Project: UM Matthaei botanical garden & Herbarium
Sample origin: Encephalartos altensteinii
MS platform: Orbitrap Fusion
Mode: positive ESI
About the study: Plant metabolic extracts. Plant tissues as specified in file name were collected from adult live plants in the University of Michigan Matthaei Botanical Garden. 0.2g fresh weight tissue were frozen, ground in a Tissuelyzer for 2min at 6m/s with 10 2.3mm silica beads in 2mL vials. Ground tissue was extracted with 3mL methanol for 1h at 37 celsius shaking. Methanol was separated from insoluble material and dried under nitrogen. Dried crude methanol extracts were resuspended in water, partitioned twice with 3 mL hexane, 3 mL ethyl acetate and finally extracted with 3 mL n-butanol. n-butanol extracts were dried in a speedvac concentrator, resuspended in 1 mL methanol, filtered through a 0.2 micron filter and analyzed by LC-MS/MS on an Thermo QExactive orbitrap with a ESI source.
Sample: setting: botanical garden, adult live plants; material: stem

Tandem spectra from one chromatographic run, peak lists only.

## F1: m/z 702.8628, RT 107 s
<pre>
(90.9770) 10
(158.9640) 18
(226.9512) 100
(294.9389) 5
(362.9257) 16
(430.9138) 4
</pre>

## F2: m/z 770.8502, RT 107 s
<pre>
(90.9770) 11
(158.9639) 16
(226.9511) 100
(294.9386) 6
(362.9258) 24
(430.9133) 12
</pre>

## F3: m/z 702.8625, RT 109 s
<pre>
(90.9774) 8
(158.9642) 16
(182.0906) 2
(226.9512) 100
(250.9070) 2
(294.9393) 5
(362.9250) 20
(430.9123) 5
(587.4653) 2
</pre>

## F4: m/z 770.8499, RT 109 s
<pre>
(90.9773) 10
(113.9194) 4
(158.9642) 12
(161.0154) 4
(179.0317) 4
(214.2555) 4
(226.9511) 100
(247.7702) 4
(294.9385) 6
(296.2758) 4
(362.9257) 24
(430.9121) 10
(456.6737) 4
</pre>

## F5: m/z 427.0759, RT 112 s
<pre>
(57.9296) 3
(89.1079) 4
(93.9848) 4
(106.8948) 4
(137.0927) 4
(158.9964) 4
(170.9965) 9
(189.0074) 8
(201.0067) 12
(219.0175) 8
(243.0172) 15
(247.0117) 5
(261.0277) 100
(265.0254) 9
(273.0281) 6
(279.0382) 40
(291.0383) 18
(321.0490) 31
(333.0507) 6
(337.0455) 9
(337.0907) 6
(427.0758) 16
</pre>

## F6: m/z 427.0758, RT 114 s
<pre>
(56.0776) 3
(107.0228) 3
(147.1799) 3
(158.9964) 5
(170.9958) 6
(177.0071) 4
(182.9952) 3
(189.0071) 7
(201.0068) 11
(219.0177) 10
(237.0286) 7
(243.0172) 14
(247.0154) 4
(261.0277) 100
(261.0555) 5
(265.0227) 10
(273.0276) 9
(279.0381) 45
(291.0385) 14
(321.0147) 5
(321.0488) 39
(333.0462) 4
(336.9965) 5
(337.0320) 6
(337.0932) 3
(338.0999) 4
(351.0598) 7
(427.0753) 15
</pre>

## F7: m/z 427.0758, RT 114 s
<pre>
(70.0672) 3
(97.1258) 4
(158.9965) 6
(170.9971) 10
(182.9966) 4
(189.0067) 6
(199.9647) 4
(201.0073) 7
(208.8159) 3
(219.0173) 12
(237.0289) 6
(243.0178) 17
(247.0132) 6
(261.0279) 100
(265.0235) 9
(273.0284) 8
(279.0380) 40
(291.0386) 20
(321.0488) 21
(333.0473) 4
(351.0605) 5
(427.0748) 20
</pre>

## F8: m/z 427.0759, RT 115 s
<pre>
(78.8898) 5
(129.9964) 5
(170.9964) 9
(182.8127) 5
(189.0072) 7
(201.0069) 14
(219.0172) 9
(243.0177) 21
(247.0116) 6
(261.0280) 100
(265.0240) 14
(273.0279) 5
(279.0394) 34
(291.0379) 20
(321.0491) 27
(337.0002) 10
(337.0405) 14
(351.0598) 8
(427.0769) 13
</pre>

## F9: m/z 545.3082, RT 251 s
<pre>
(82.8766) 3
(82.9547) 3
(87.9982) 3
(124.0870) 100
(140.1542) 3
(263.1504) 27
(336.9391) 7
(349.2123) 10
(387.2016) 18
(415.1995) 14
(415.8891) 4
(545.3093) 26
</pre>

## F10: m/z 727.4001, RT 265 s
<pre>
(148.1121) 12
(192.1017) 3
(193.0639) 2
(207.1489) 18
(262.1327) 2
(345.2177) 2
(488.0280) 2
(506.2653) 9
(653.2527) 2
(699.3953) 19
(727.3909) 100
</pre>

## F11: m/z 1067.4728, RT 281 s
<pre>
(114.0033) 5
(148.1120) 39
(177.0545) 100
(192.1026) 12
(321.0964) 21
(339.1076) 43
(459.2853) 6
(567.3159) 9
(715.2462) 7
(773.4048) 7
(914.1641) 7
(1067.4614) 19
</pre>

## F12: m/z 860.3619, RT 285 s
<pre>
(114.1278) 100
(133.9452) 4
(158.1176) 49
(263.7141) 4
(285.9487) 4
(336.9467) 10
(377.7581) 5
(556.5731) 4
(698.6616) 4
</pre>
